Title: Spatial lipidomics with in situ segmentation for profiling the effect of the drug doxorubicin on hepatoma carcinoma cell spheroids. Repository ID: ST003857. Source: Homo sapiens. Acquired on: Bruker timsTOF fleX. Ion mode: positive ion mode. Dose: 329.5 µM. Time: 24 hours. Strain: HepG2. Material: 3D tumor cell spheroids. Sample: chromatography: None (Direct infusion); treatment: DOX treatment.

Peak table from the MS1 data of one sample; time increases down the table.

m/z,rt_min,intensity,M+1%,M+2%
273.035,8.08,1.6e4,15,2
361.967,8.09,4.8e3,37,10
203.049,8.11,4.6e3,8,-
527.151,8.11,6.4e3,-,-
261.084,8.11,4.6e3,13,7
283.066,8.11,4.2e3,-,-
395.111,8.11,9.1e3,15,4
273.035,8.11,1.1e4,17,-
361.967,8.12,4.3e3,34,7
782.557,8.14,6.8e3,43,-
273.036,8.14,9.4e3,-,-
786.591,8.15,1.1e4,46,-
760.575,8.16,1.3e4,45,-
732.544,8.16,1.2e4,44,-
273.036,8.16,8.0e3,16,-
758.560,8.16,7.6e3,45,-
782.557,8.17,9.1e3,47,26
754.526,8.17,6.0e3,47,-
808.572,8.17,4.3e3,53,-
273.036,8.17,8.8e3,20,-
395.111,8.18,4.5e3,16,4
732.544,8.18,1.4e4,-,-
273.035,8.18,1.1e4,14,-
758.559,8.18,8.3e3,-,-
780.541,8.18,4.8e3,48,-
754.526,8.18,8.1e3,42,-
760.575,8.19,2.1e4,46,13
782.557,8.19,1.3e4,47,-
786.590,8.19,9.2e3,54,-
733.548,8.19,6.7e3,67,23
808.572,8.19,6.2e3,51,-
706.528,8.19,4.8e3,42,-
759.563,8.19,4.0e3,-,-
760.575,8.21,1.8e4,-,-
732.544,8.21,1.5e4,40,-
758.560,8.21,9.4e3,46,-
361.968,8.21,5.4e3,36,6
381.074,8.23,4.3e3,18,11
433.233,8.24,4.4e3,-,-
361.967,8.24,5.9e3,-,-
786.590,8.25,9.5e3,50,-
501.115,8.26,5.9e3,19,5
203.049,8.26,5.1e3,-,-
283.066,8.26,4.3e3,8,-
395.111,8.26,8.5e3,16,4
261.084,8.26,4.2e3,14,7
527.152,8.26,6.4e3,18,6
273.035,8.27,1.4e4,19,-
273.036,8.29,7.6e3,-,-
786.591,8.31,9.5e3,45,-
758.560,8.31,9.4e3,42,-
733.548,8.31,5.5e3,-,-
780.542,8.31,4.9e3,49,-
732.544,8.31,1.2e4,-,-
706.529,8.31,4.1e3,38,-
496.715,8.33,5.6e3,-,-
382.820,8.33,5.2e3,-,-
395.111,8.34,4.4e3,-,-
273.036,8.34,7.6e3,15,-
760.575,8.35,1.8e4,42,13
782.557,8.35,1.3e4,43,27
754.526,8.35,6.8e3,40,-
808.573,8.35,6.3e3,-,-
395.111,8.36,4.7e3,-,-
758.560,8.37,1.2e4,46,-
733.548,8.37,6.2e3,-,-
780.542,8.37,5.5e3,42,-
732.545,8.40,1.1e4,-,-
786.591,8.40,9.3e3,47,-
361.967,8.40,4.1e3,-,-
395.111,8.41,9.0e3,-,-
527.152,8.41,5.5e3,-,-
261.084,8.41,4.3e3,12,5
273.036,8.42,1.7e4,18,-
361.967,8.42,5.7e3,37,9
786.591,8.45,9.2e3,54,-
758.560,8.46,6.9e3,53,-
808.573,8.46,5.0e3,45,-
780.541,8.46,3.9e3,53,-
732.545,8.47,9.4e3,43,-
782.557,8.47,7.8e3,47,29
754.526,8.47,6.0e3,43,-
761.579,8.47,4.8e3,33,-
273.036,8.47,1.3e4,16,-
395.111,8.47,4.3e3,13,-
273.036,8.48,1.2e4,-,-
761.579,8.48,6.0e3,33,-
733.548,8.48,4.7e3,-,-
760.575,8.48,1.4e4,-,-
366.104,8.48,1.2e4,-,-
732.544,8.48,1.1e4,-,-
782.557,8.48,9.6e3,46,28
754.527,8.48,6.1e3,48,-
758.560,8.48,5.5e3,-,-
706.529,8.48,4.3e3,-,-
760.576,8.50,1.8e4,47,16
273.035,8.50,1.2e4,15,-
732.545,8.50,1.2e4,44,26
786.591,8.50,8.3e3,49,-
758.560,8.50,6.4e3,49,-
732.544,8.52,1.4e4,42,19
760.575,8.52,1.6e4,44,-
273.036,8.52,9.6e3,-,-
780.542,8.52,4.9e3,51,-
782.557,8.52,1.1e4,45,-
758.560,8.52,9.5e3,44,-
786.591,8.52,9.5e3,49,-
754.526,8.52,7.6e3,49,28
808.573,8.52,7.0e3,49,-
457.013,8.53,5.6e3,-,-
273.035,8.54,9.8e3,16,-
273.036,8.55,2.0e4,17,-
361.967,8.55,5.8e3,32,6
395.111,8.57,8.4e3,13,-
527.152,8.57,4.4e3,-,-
273.036,8.57,1.6e4,17,3
361.967,8.58,6.7e3,-,-
782.557,8.60,6.0e3,53,-
184.070,8.60,1.8e4,7,-
760.575,8.60,1.1e4,44,13
786.591,8.60,9.4e3,53,-
732.544,8.60,8.4e3,44,-
758.560,8.60,7.2e3,-,-
808.573,8.60,4.5e3,48,-
780.542,8.61,4.4e3,-,-
760.575,8.63,1.7e4,41,15
732.545,8.63,1.4e4,43,29
758.560,8.63,8.0e3,47,-
273.036,8.63,1.2e4,13,-
754.526,8.63,6.7e3,-,-
706.529,8.63,5.0e3,40,12
782.558,8.64,1.1e4,44,-
808.573,8.64,4.8e3,54,-
273.036,8.66,1.2e4,-,-
457.014,8.67,4.8e3,-,-
273.036,8.67,1.3e4,16,-
761.579,8.67,6.6e3,-,-
732.545,8.68,1.2e4,44,-
782.557,8.68,1.0e4,44,30
754.526,8.68,7.6e3,42,25
780.542,8.69,5.3e3,-,-
760.575,8.69,1.4e4,-,-
786.591,8.69,1.1e4,48,-
758.560,8.69,9.1e3,43,-
808.573,8.69,7.0e3,46,-
395.111,8.70,5.5e3,-,-
273.036,8.70,2.1e4,16,2
361.967,8.70,6.3e3,34,6
348.066,8.70,4.8e3,12,-
247.085,8.70,4.3e3,14,-
367.106,8.71,4.6e3,-,-
732.544,8.73,1.3e4,41,-
433.233,8.73,5.4e3,36,11
457.014,8.73,4.2e3,-,-
273.036,8.73,2.1e4,18,-
361.967,8.73,9.9e3,38,8
760.575,8.75,1.7e4,45,-
786.591,8.75,1.2e4,44,-
758.560,8.75,9.0e3,49,-
754.526,8.77,7.2e3,43,-
273.035,8.77,1.3e4,16,-
732.545,8.78,1.2e4,44,-
761.579,8.78,6.6e3,-,-
457.014,8.78,4.3e3,-,-
273.036,8.79,1.1e4,16,-
782.557,8.79,9.6e3,-,-
706.529,8.79,4.2e3,44,11
273.036,8.80,1.0e4,14,-
783.561,8.81,4.7e3,-,-
273.036,8.82,8.9e3,15,-
732.545,8.83,1.5e4,47,-
273.036,8.83,1.3e4,17,-
786.591,8.83,1.2e4,48,-
758.560,8.83,1.1e4,45,-
808.573,8.84,6.9e3,45,-
780.542,8.84,5.2e3,49,-
395.111,8.85,4.3e3,17,5
361.967,8.85,7.2e3,40,-
348.066,8.85,4.9e3,23,-
247.085,8.85,4.9e3,12,-
357.973,8.85,4.1e3,28,16
786.591,8.88,1.1e4,51,-
758.560,8.88,8.9e3,46,-
761.579,8.88,6.5e3,-,-
733.548,8.88,5.9e3,-,-
433.233,8.88,5.8e3,39,8
361.967,8.88,1.3e4,-,-
344.965,8.88,6.2e3,-,-
362.973,8.88,5.8e3,18,-
357.973,8.88,4.3e3,25,34
395.111,8.91,4.0e3,17,-
808.573,8.92,6.0e3,-,-
780.542,8.92,4.6e3,47,-
732.545,8.92,1.5e4,-,-
706.529,8.92,4.5e3,-,-
754.527,8.92,7.2e3,46,-
273.036,8.94,7.6e3,17,-
457.014,8.95,4.2e3,-,-
783.561,8.95,4.7e3,-,-
782.558,8.96,1.1e4,-,-
273.036,8.96,8.9e3,18,-
273.035,8.98,1.2e4,18,-
759.563,8.98,4.0e3,-,-
808.573,8.99,5.4e3,-,-
395.111,8.99,4.1e3,-,-
760.575,9.00,1.7e4,40,11
786.591,9.00,1.3e4,49,19
758.560,9.00,8.9e3,-,-
361.967,9.01,5.6e3,38,7
273.036,9.01,1.7e4,16,-
457.014,9.03,5.4e3,-,-
732.545,9.03,1.1e4,45,18
758.560,9.03,8.1e3,42,-
361.967,9.03,1.3e4,37,9
760.575,9.03,1.1e4,46,-
786.591,9.03,8.4e3,53,-
433.233,9.03,4.2e3,36,-
357.973,9.04,7.1e3,23,17
344.965,9.04,7.0e3,24,-
375.983,9.04,4.5e3,23,9
395.111,9.06,4.0e3,18,-
786.591,9.06,1.2e4,48,-
732.545,9.07,1.4e4,43,-
758.560,9.07,1.0e4,46,-
808.573,9.07,6.9e3,47,-
754.526,9.07,6.9e3,-,-
780.543,9.07,5.6e3,42,-
760.575,9.08,1.5e4,47,15
273.036,9.08,1.2e4,16,-
706.529,9.08,4.6e3,43,12
782.558,9.09,1.1e4,44,-
754.526,9.09,6.2e3,45,-
780.542,9.09,3.9e3,-,-
273.036,9.09,1.0e4,16,-
457.014,9.11,5.0e3,-,-
366.104,9.11,1.1e4,-,-
382.821,9.13,8.1e3,9,-
381.813,9.13,4.9e3,-,-
457.014,9.13,4.1e3,-,-
273.036,9.13,7.8e3,18,-
732.544,9.14,1.3e4,42,-
273.036,9.14,8.0e3,-,-
808.573,9.14,5.3e3,-,-
760.575,9.15,1.5e4,46,11
786.591,9.15,1.2e4,46,-
732.545,9.15,1.1e4,43,21
758.560,9.15,8.8e3,48,-
184.070,9.16,2.1e4,-,-
273.036,9.16,2.0e4,16,-
361.968,9.16,4.5e3,39,-
366.104,9.17,1.7e4,23,3
395.111,9.17,4.4e3,-,-
273.036,9.18,2.0e4,17,-
760.575,9.18,1.2e4,41,11
732.545,9.18,1.0e4,46,-
786.591,9.18,7.8e3,53,21
758.560,9.18,7.0e3,-,-
361.967,9.18,5.7e3,-,-
760.575,9.18,1.1e4,42,-
732.544,9.18,1.1e4,43,-
758.560,9.18,8.5e3,40,-
786.591,9.18,7.6e3,49,-
433.233,9.18,4.4e3,37,-
361.967,9.19,1.4e4,38,8
357.973,9.19,7.1e3,27,21
344.965,9.19,5.9e3,20,7
247.085,9.19,5.0e3,18,-
375.983,9.19,4.4e3,24,11
245.041,9.19,4.4e3,-,-
395.111,9.21,3.9e3,-,-
760.575,9.22,2.2e4,46,-
732.545,9.22,2.1e4,41,-
786.591,9.22,1.9e4,49,24
758.560,9.22,1.6e4,46,-
273.036,9.22,1.6e4,18,-
808.573,9.22,7.2e3,54,-
780.542,9.22,5.4e3,52,-
704.514,9.22,4.6e3,44,-
784.572,9.22,4.5e3,42,-
433.233,9.22,4.1e3,29,12
730.529,9.22,4.1e3,53,-
361.967,9.22,5.0e3,-,-
706.529,9.23,6.5e3,38,11
734.557,9.23,4.9e3,44,10
754.527,9.23,7.2e3,42,-
782.557,9.24,1.1e4,46,-
457.014,9.25,4.3e3,-,-
273.036,9.25,8.7e3,-,-
782.557,9.28,9.6e3,46,28
754.526,9.28,5.7e3,-,-
808.573,9.28,4.8e3,-,-
366.104,9.28,9.9e3,24,3
273.036,9.28,7.9e3,17,-
732.545,9.28,1.2e4,44,-
780.542,9.29,4.0e3,44,-
273.035,9.30,1.1e4,16,-
786.591,9.31,9.3e3,-,-
787.594,9.31,4.6e3,-,-
273.036,9.31,1.1e4,15,-
184.070,9.33,1.6e4,7,1
760.575,9.33,1.0e4,42,12
732.545,9.33,8.8e3,46,19
786.591,9.33,6.8e3,54,-
758.560,9.33,6.3e3,49,-
361.968,9.33,9.0e3,34,6
247.084,9.33,5.0e3,13,-
357.973,9.33,4.7e3,25,20
433.233,9.33,4.5e3,37,-
274.270,9.33,4.2e3,20,-
184.070,9.34,2.2e4,7,-
760.575,9.34,9.7e3,46,-
732.544,9.34,9.3e3,45,21
357.973,9.34,7.3e3,25,-
786.591,9.34,6.9e3,51,-
758.560,9.34,6.7e3,48,-
247.085,9.34,4.8e3,-,-
375.983,9.34,4.8e3,23,-
361.967,9.34,1.5e4,38,8
344.965,9.34,6.2e3,20,5
357.973,9.34,6.1e3,-,-
245.041,9.34,5.3e3,-,-
247.085,9.34,5.0e3,18,-
250.916,9.35,7.2e3,-,-
267.918,9.35,4.0e3,-,-
433.233,9.35,5.7e3,36,-
395.111,9.37,4.5e3,15,-
786.591,9.37,1.1e4,48,-
758.560,9.38,1.1e4,47,-
732.544,9.39,1.7e4,43,27
754.526,9.39,8.0e3,-,-
783.561,9.39,7.2e3,64,29
808.573,9.39,7.0e3,49,-
706.529,9.39,5.6e3,42,10
780.542,9.39,4.8e3,58,-
810.587,9.39,4.0e3,45,29
760.575,9.39,2.2e4,45,14
273.035,9.39,1.4e4,14,-
361.967,9.39,5.1e3,33,8
782.557,9.41,1.6e4,-,-
496.716,9.41,1.7e4,7,-
382.820,9.41,1.1e4,-,-
495.708,9.41,5.3e3,-,-
273.035,9.41,1.4e4,19,-
457.014,9.42,4.6e3,-,-
273.036,9.44,7.0e3,19,3
760.575,9.45,1.4e4,44,16
732.544,9.45,1.2e4,47,21
782.557,9.45,8.7e3,47,-
758.560,9.45,8.2e3,50,-
273.035,9.45,6.9e3,17,-
754.526,9.45,6.7e3,43,29
808.573,9.45,6.1e3,43,-
787.594,9.45,5.0e3,52,21
780.542,9.45,4.8e3,48,-
786.591,9.46,1.0e4,-,-
273.036,9.47,1.7e4,15,-
361.967,9.48,7.7e3,40,-
274.270,9.48,4.0e3,17,-
357.973,9.49,4.7e3,-,-
247.085,9.49,4.6e3,-,-
361.967,9.49,1.2e4,38,-
760.575,9.49,1.2e4,43,13
732.544,9.49,9.8e3,42,20
786.592,9.49,7.6e3,49,21
758.560,9.49,6.3e3,46,-
433.233,9.49,4.6e3,-,-
357.973,9.50,4.9e3,27,31
247.085,9.50,3.9e3,19,-
361.967,9.50,1.9e4,37,7
496.716,9.50,1.0e4,-,-
382.821,9.50,8.7e3,-,-
433.233,9.50,8.3e3,33,-
344.965,9.50,7.1e3,18,7
381.813,9.50,5.1e3,-,-
250.916,9.50,4.3e3,-,-
382.821,9.52,1.0e4,-,-
395.111,9.53,4.9e3,15,-
732.544,9.55,2.1e4,-,-
273.035,9.55,1.7e4,18,3
758.560,9.55,1.1e4,-,-
761.579,9.55,1.0e4,26,7
787.594,9.55,6.0e3,69,-
782.557,9.55,1.3e4,-,-
754.526,9.55,8.9e3,40,-
808.573,9.55,6.4e3,49,-
786.591,9.55,1.2e4,-,-
733.548,9.55,9.4e3,59,-
706.529,9.55,7.4e3,42,-
759.563,9.55,5.7e3,-,-
784.572,9.55,4.5e3,46,-
361.967,9.55,4.4e3,-,-
457.014,9.56,5.0e3,-,-
783.561,9.57,6.0e3,-,-
273.036,9.57,1.0e4,18,-
780.542,9.57,4.4e3,-,-
273.035,9.58,1.3e4,-,-
706.529,9.59,4.9e3,36,-
734.558,9.59,4.2e3,38,10
760.575,9.61,1.4e4,46,12
732.544,9.61,1.4e4,44,-
